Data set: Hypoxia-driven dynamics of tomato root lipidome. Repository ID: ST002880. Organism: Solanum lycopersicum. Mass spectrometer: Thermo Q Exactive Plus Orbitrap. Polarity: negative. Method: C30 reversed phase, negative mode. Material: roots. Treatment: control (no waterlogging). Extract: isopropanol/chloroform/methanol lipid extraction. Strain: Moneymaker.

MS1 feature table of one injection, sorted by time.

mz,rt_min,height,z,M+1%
165.040,24.80,6.2e4,-,-
146.923,24.81,4.6e5,-,-
828.649,24.85,2.0e5,1,51
113.024,24.87,7.3e4,-,-
942.717,24.90,2.9e5,1,61
597.189,24.90,2.8e5,-,-
551.199,24.90,2.7e5,-,-
112.980,24.90,2.5e5,-,-
643.179,24.90,2.1e5,-,-
407.169,24.90,1.2e5,1,24
290.866,24.90,1.0e5,-,-
115.915,24.90,7.3e4,-,-
158.981,24.90,6.4e4,-,-
158.909,24.90,6.3e4,-,-
144.959,24.90,5.3e4,-,-
117.918,24.93,3.1e5,-,-
148.938,24.93,1.1e5,-,-
118.935,24.93,1.0e5,-,-
157.900,24.93,1.0e5,-,-
128.927,24.93,7.4e4,-,-
251.885,24.93,7.3e4,-,-
483.196,24.93,7.2e4,1,42
206.972,24.93,7.0e4,-,-
214.909,24.93,6.6e4,-,-
284.867,24.93,5.9e4,-,-
115.959,24.93,5.4e4,-,-
980.769,24.95,1.1e5,-,-
335.856,24.95,7.1e4,-,-
280.898,24.95,7.0e4,-,-
332.827,24.95,6.4e4,-,-
257.909,24.95,6.1e4,-,-
145.926,24.95,5.8e4,-,-
210.916,24.98,1.3e5,-,-
184.889,24.98,1.0e5,-,-
271.016,24.98,9.9e4,-,-
248.960,25.01,3.3e5,-,-
189.920,25.01,2.4e5,-,-
213.910,25.01,2.1e5,1,15
160.917,25.01,1.7e5,-,-
190.888,25.01,1.7e5,-,-
336.856,25.01,1.5e5,-,-
180.972,25.01,1.3e5,-,-
188.887,25.01,1.1e5,-,-
334.855,25.01,1.0e5,-,-
199.850,25.01,9.8e4,-,-
319.873,25.01,8.9e4,-,-
287.866,25.01,8.3e4,-,-
288.865,25.01,7.4e4,-,-
197.963,25.01,7.0e4,-,-
322.798,25.01,5.7e4,-,-
256.906,25.01,5.4e4,-,-
113.925,25.03,5.3e5,-,-
258.901,25.03,4.6e5,-,-
114.933,25.03,4.4e5,-,-
101.932,25.03,3.5e5,-,-
222.878,25.03,3.3e5,-,-
437.206,25.03,2.6e5,1,29
112.980,25.03,2.6e5,-,-
200.858,25.03,2.6e5,-,-
112.945,25.03,2.5e5,-,-
112.981,25.03,2.4e5,-,-
219.878,25.03,2.2e5,-,-
220.877,25.03,2.2e5,-,-
145.930,25.03,2.0e5,-,-
130.928,25.03,1.9e5,-,-
131.914,25.03,1.6e5,-,-
644.181,25.03,1.4e5,-,-
598.192,25.03,1.1e5,-,-
158.968,25.03,9.0e4,-,-
259.901,25.03,9.0e4,-,-
333.856,25.03,8.6e4,-,-
294.950,25.03,8.3e4,-,-
927.730,25.03,7.9e4,1,52
158.892,25.03,7.6e4,-,-
552.202,25.03,6.9e4,-,-
186.887,25.03,6.9e4,-,-
583.137,25.03,6.9e4,-,-
158.910,25.03,6.9e4,-,-
192.890,25.03,6.9e4,-,-
160.990,25.03,6.8e4,-,-
338.858,25.03,6.8e4,-,-
332.855,25.03,6.7e4,-,-
241.856,25.03,6.2e4,-,-
168.835,25.03,6.2e4,-,-
201.858,25.03,6.0e4,-,-
303.899,25.03,5.9e4,-,-
112.972,25.03,5.8e4,-,-
112.995,25.03,5.3e4,-,-
156.980,25.06,6.1e5,-,-
134.893,25.06,5.4e5,-,-
133.922,25.06,4.0e5,1,11
145.050,25.06,3.8e5,-,-
216.879,25.06,1.9e5,-,-
221.878,25.06,1.7e5,-,-
224.880,25.06,1.5e5,-,-
218.878,25.06,1.3e5,-,-
160.978,25.06,1.2e5,-,-
187.888,25.06,1.1e5,-,-
134.921,25.06,1.1e5,-,-
299.919,25.06,1.1e5,-,-
330.857,25.06,7.9e4,-,-
210.848,25.06,7.8e4,-,-
115.924,25.06,7.8e4,-,-
164.895,25.06,7.5e4,-,-
170.832,25.06,7.3e4,-,-
196.878,25.06,7.3e4,-,-
136.890,25.09,1.7e5,-,-
176.912,25.09,1.3e5,-,-
209.849,25.09,1.0e5,-,-
206.850,25.09,8.3e4,-,-
208.848,25.09,6.1e4,-,-
211.850,25.09,5.8e4,-,-
212.849,25.12,1.3e5,-,-
112.998,25.12,9.5e4,-,-
527.467,25.12,6.7e4,1,38
135.894,25.12,6.5e4,-,-
740.678,25.12,5.7e4,-,-
150.889,25.12,5.4e4,-,-
217.854,25.14,1.0e5,-,-
721.464,25.14,6.0e4,2,79
752.678,25.19,1.8e5,1,41
885.683,25.21,4.4e5,1,55
842.665,25.24,8.5e4,1,45
113.988,25.25,5.9e5,-,-
112.998,25.25,7.8e4,-,-
859.667,25.28,2.4e5,1,58
239.060,25.28,1.3e5,-,-
165.040,25.28,1.0e5,-,-
313.079,25.28,8.9e4,-,-
158.968,25.31,6.8e4,-,-
256.906,25.34,5.5e4,-,-
138.019,25.36,3.3e5,-,-
112.980,25.36,2.6e5,-,-
200.858,25.36,1.8e5,-,-
114.989,25.36,1.7e5,-,-
336.856,25.36,1.4e5,-,-
740.678,25.36,1.1e5,-,-
115.960,25.36,6.2e4,-,-
257.909,25.36,5.9e4,-,-
101.940,25.36,5.9e4,-,-
483.196,25.36,5.8e4,-,-
158.981,25.36,5.6e4,-,-
111.007,25.36,5.6e4,-,-
134.893,25.39,5.1e5,-,-
130.928,25.39,1.6e5,-,-
113.023,25.42,3.1e5,-,-
180.883,25.42,7.8e4,-,-
158.968,25.42,7.7e4,-,-
537.526,25.42,5.9e4,-,-
194.878,25.44,5.6e4,-,-
258.901,25.47,3.2e5,-,-
235.085,25.47,2.3e5,-,-
333.856,25.47,9.7e4,-,-
101.923,25.47,9.4e4,-,-
158.892,25.47,7.1e4,-,-
330.857,25.47,6.6e4,-,-
134.893,25.50,4.6e5,-,-
112.945,25.50,2.6e5,-,-
157.900,25.50,1.1e5,-,-
112.990,25.50,1.1e5,-,-
237.080,25.50,9.0e4,-,-
196.878,25.50,7.9e4,-,-
251.885,25.50,7.6e4,-,-
241.856,25.50,6.6e4,-,-
163.839,25.50,5.5e4,-,-
113.925,25.52,4.5e5,-,-
213.910,25.52,2.1e5,1,9
290.866,25.52,1.1e5,-,-
210.916,25.52,1.1e5,-,-
170.832,25.52,8.8e4,-,-
294.950,25.52,7.9e4,-,-
280.899,25.52,7.5e4,-,-
284.867,25.52,7.0e4,-,-
338.858,25.52,6.8e4,-,-
199.851,25.52,6.3e4,-,-
168.835,25.52,5.8e4,-,-
165.836,25.52,5.6e4,-,-
190.859,25.52,5.4e4,-,-
248.960,25.55,4.7e5,-,-
180.972,25.55,1.3e5,-,-
334.855,25.55,9.3e4,-,-
319.873,25.55,9.1e4,-,-
119.923,25.55,8.2e4,-,-
128.927,25.55,8.1e4,-,-
183.897,25.55,7.9e4,-,-
112.991,25.55,7.6e4,-,-
259.901,25.55,7.0e4,-,-
332.827,25.55,6.3e4,-,-
214.909,25.55,5.9e4,-,-
332.855,25.55,5.6e4,-,-
113.024,25.58,3.4e5,-,-
551.199,25.58,2.9e5,1,31
437.206,25.58,2.8e5,1,24
112.980,25.58,2.6e5,-,-
597.189,25.58,2.6e5,1,46
643.179,25.58,2.0e5,1,47
271.016,25.58,1.2e5,-,-
197.963,25.58,9.1e4,-,-
222.030,25.58,8.2e4,-,-
115.915,25.58,7.0e4,-,-
